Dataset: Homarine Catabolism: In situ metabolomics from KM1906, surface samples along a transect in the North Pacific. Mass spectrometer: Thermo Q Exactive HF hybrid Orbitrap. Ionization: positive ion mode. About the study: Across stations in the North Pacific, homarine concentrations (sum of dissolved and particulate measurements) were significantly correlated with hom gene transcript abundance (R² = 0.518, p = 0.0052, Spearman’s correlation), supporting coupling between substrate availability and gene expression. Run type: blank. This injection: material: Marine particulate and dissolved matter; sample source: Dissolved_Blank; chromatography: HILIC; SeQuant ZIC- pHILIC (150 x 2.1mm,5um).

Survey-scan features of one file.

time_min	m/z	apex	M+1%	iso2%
15.41	162.984	1.6e4	-	-
15.43	397.915	4.7e4	-	-
15.43	470.938	2.5e4	-	-
15.43	501.889	1.9e4	-	-
15.43	704.823	1.6e4	-	-
15.45	228.105	2.0e4	-	-
15.48	444.895	2.9e4	-	-
15.48	208.127	1.9e4	-	-
15.48	443.898	1.9e4	-	-
15.48	678.827	1.5e4	-	-
15.49	153.127	1.6e4	-	-
15.49	86.097	1.6e4	-	-
15.51	469.938	8.2e4	-	-
15.51	393.958	3.2e4	-	-
15.51	383.876	1.8e4	-	-
15.51	526.887	1.8e4	-	-
15.51	157.122	1.7e4	-	-
15.52	451.927	1.7e4	-	-
15.52	170.118	1.6e4	-	-
15.52	101.108	1.6e4	-	-
15.54	127.112	2.0e4	-	-
15.54	604.821	1.7e4	-	-
15.54	241.059	1.5e4	-	-
15.56	313.983	4.8e4	-	-
15.59	422.912	1.9e4	-	-
15.60	651.890	1.7e4	-	-
15.60	124.040	1.5e4	-	-
15.62	426.884	2.0e4	-	-
15.62	520.355	1.7e4	-	-
15.62	166.050	1.5e4	-	-
15.62	574.912	1.5e4	-	-
15.63	518.901	3.9e4	40	-
15.63	340.348	1.6e4	-	-
15.65	88.022	1.7e4	-	-
15.65	682.841	1.5e4	-	-
15.68	209.154	1.6e4	-	-
15.70	172.097	1.6e4	-	-
15.71	595.882	1.9e4	-	-
15.71	604.864	1.7e4	-	-
15.74	77.039	3.4e4	-	-
